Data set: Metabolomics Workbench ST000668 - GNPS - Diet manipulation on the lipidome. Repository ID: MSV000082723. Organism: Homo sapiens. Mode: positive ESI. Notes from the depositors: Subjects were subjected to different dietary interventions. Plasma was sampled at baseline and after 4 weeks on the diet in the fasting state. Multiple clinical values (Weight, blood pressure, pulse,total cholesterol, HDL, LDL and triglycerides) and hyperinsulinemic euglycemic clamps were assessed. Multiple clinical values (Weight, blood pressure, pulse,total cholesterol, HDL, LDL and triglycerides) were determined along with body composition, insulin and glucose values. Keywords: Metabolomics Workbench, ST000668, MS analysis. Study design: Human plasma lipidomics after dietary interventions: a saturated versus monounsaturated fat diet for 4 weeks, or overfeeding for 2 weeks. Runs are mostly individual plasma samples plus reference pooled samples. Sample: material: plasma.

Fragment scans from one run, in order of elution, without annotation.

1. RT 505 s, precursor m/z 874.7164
857.6796 | 3.8; 839.6744 | 2.3; 827.6910 | 100.0; 826.6623 | 26.0; 815.5869 | 2.7; 758.5659 | 14.7; 755.6234 | 2.1; 629.4728 | 13.4; 577.4427 | 7.4; 575.4285 | 3.0; 547.4671 | 7.2; 293.2089 | 2.9; 184.0727 | 22.8

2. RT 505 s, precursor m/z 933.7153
933.7103 | 100.0; 898.7404 | 1.4; 874.6770 | 44.1; 857.6730 | 2.1; 839.6713 | 1.6; 827.6901 | 24.6; 826.6619 | 5.5; 815.5829 | 1.9; 758.5645 | 2.5; 631.4839 | 1.2; 629.4731 | 7.4; 603.4590 | 1.0; 577.4413 | 4.7; 575.4235 | 1.5; 549.4834 | 1.2; 547.4688 | 4.5; 293.2093 | 1.6; 184.0721 | 1.9

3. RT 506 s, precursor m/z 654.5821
636.6194 | 2.2; 619.5622 | 2.9; 614.5663 | 13.0; 579.5330 | 100.0; 529.4557 | 2.6; 478.3887 | 2.0; 437.3622 | 2.1; 436.3417 | 2.5; 413.2641 | 11.9; 381.2983 | 2.3; 355.2837 | 5.4; 341.3045 | 26.5; 327.2883 | 3.0; 313.2733 | 25.4

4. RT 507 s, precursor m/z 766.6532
766.6520 | 100.0; 722.6073 | 36.3; 722.5032 | 4.6; 687.5668 | 8.9; 654.6396 | 4.2; 654.5629 | 12.7; 614.5694 | 11.5; 579.5315 | 69.6; 577.5177 | 18.7; 529.4665 | 4.5; 493.3885 | 32.4; 467.3709 | 24.5; 413.2627 | 5.7; 369.3498 | 95.8; 355.2837 | 6.3; 341.3036 | 11.5; 319.2258 | 5.1; 313.2727 | 9.4

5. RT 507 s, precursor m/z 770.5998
770.5991 | 14.5; 766.6509 | 100.0; 766.5593 | 7.1; 722.6036 | 17.6; 722.5137 | 2.4; 687.5694 | 4.9; 654.6314 | 4.2; 654.5635 | 6.2; 614.5753 | 6.2; 579.5315 | 37.1; 577.5152 | 28.2; 493.3855 | 43.2; 467.3688 | 31.1; 413.2630 | 2.4; 369.3499 | 43.7; 341.3074 | 4.9; 313.2746 | 5.5; 184.0722 | 5.8

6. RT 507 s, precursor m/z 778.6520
778.6509 | 46.4; 770.6041 | 29.9; 766.6540 | 100.0; 766.5709 | 14.2; 761.6226 | 9.6; 743.6157 | 6.1; 722.6016 | 27.0; 654.6358 | 7.7; 654.5671 | 7.6; 579.5314 | 52.3; 577.5165 | 41.4; 505.3837 | 14.2; 493.3857 | 45.1; 479.3708 | 16.7; 467.3743 | 37.5; 413.2731 | 5.7; 369.3507 | 43.6; 184.0720 | 11.0

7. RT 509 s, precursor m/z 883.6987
883.6935 | 100.0; 848.6767 | 2.6; 823.6628 | 3.4; 812.6824 | 31.8; 812.6114 | 23.2; 794.6811 | 50.9; 650.6368 | 3.5; 632.6264 | 24.7; 622.6075 | 8.2; 616.6354 | 1.8; 614.6175 | 6.5; 604.5975 | 46.4; 602.6218 | 2.0; 586.5886 | 5.0; 282.2763 | 3.4; 264.2666 | 26.4; 252.2663 | 1.7; 184.0715 | 8.5

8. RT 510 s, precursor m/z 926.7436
926.7303 | 40.1; 909.7089 | 100.0; 891.7011 | 4.2; 883.6918 | 15.8; 812.6133 | 2.2; 631.4888 | 2.3; 629.4719 | 14.4; 627.4576 | 2.7; 599.4961 | 6.1

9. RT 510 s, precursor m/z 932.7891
932.7792 | 80.8; 926.7259 | 100.0; 909.7072 | 97.1; 897.7381 | 10.8; 891.6952 | 8.9; 883.6901 | 13.7; 879.7280 | 3.8; 631.4886 | 5.6; 629.4725 | 34.4; 627.4563 | 7.3; 617.5009 | 2.7; 615.4875 | 5.0; 613.4760 | 2.8; 603.5250 | 2.2; 601.5168 | 2.9; 599.4979 | 14.9; 575.4968 | 3.1; 293.2090 | 4.2

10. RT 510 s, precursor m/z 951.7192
951.7221 | 89.6; 932.7795 | 100.0; 932.6963 | 43.0; 926.7288 | 44.6; 909.7078 | 52.1; 897.7393 | 12.0; 891.7009 | 6.0; 883.6940 | 7.4; 879.7299 | 6.4; 773.6119 | 2.9; 631.4896 | 4.1; 629.4703 | 15.3; 627.4551 | 3.2; 617.5010 | 3.3; 615.4898 | 7.1; 614.4755 | 2.8; 603.5253 | 2.8; 599.4998 | 6.8

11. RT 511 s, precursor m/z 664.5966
640.5855 | 21.3; 623.5580 | 2.9; 605.5468 | 100.0; 550.6249 | 76.2; 391.2812 | 10.3; 370.3524 | 45.0; 369.3506 | 23.8; 341.3043 | 24.9; 339.2883 | 27.2; 296.2267 | 6.4; 295.2254 | 7.6; 279.1563 | 3.6; 277.2163 | 2.8; 209.0811 | 3.9; 167.0332 | 4.3; 161.1310 | 3.3; 149.0225 | 12.0; 147.1152 | 3.4

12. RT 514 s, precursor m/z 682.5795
663.5675 | 45.7; 648.6251 | 8.6; 645.5547 | 4.6; 630.6145 | 28.4; 612.6032 | 3.9; 604.5939 | 3.0; 477.4464 | 3.9; 370.3536 | 4.7; 369.3508 | 100.0; 295.2259 | 11.6; 277.2146 | 7.2; 264.2684 | 5.4; 259.2414 | 2.7; 257.2264 | 2.8; 243.2096 | 3.6; 175.1465 | 3.0; 161.1313 | 5.1; 147.1149 | 4.2
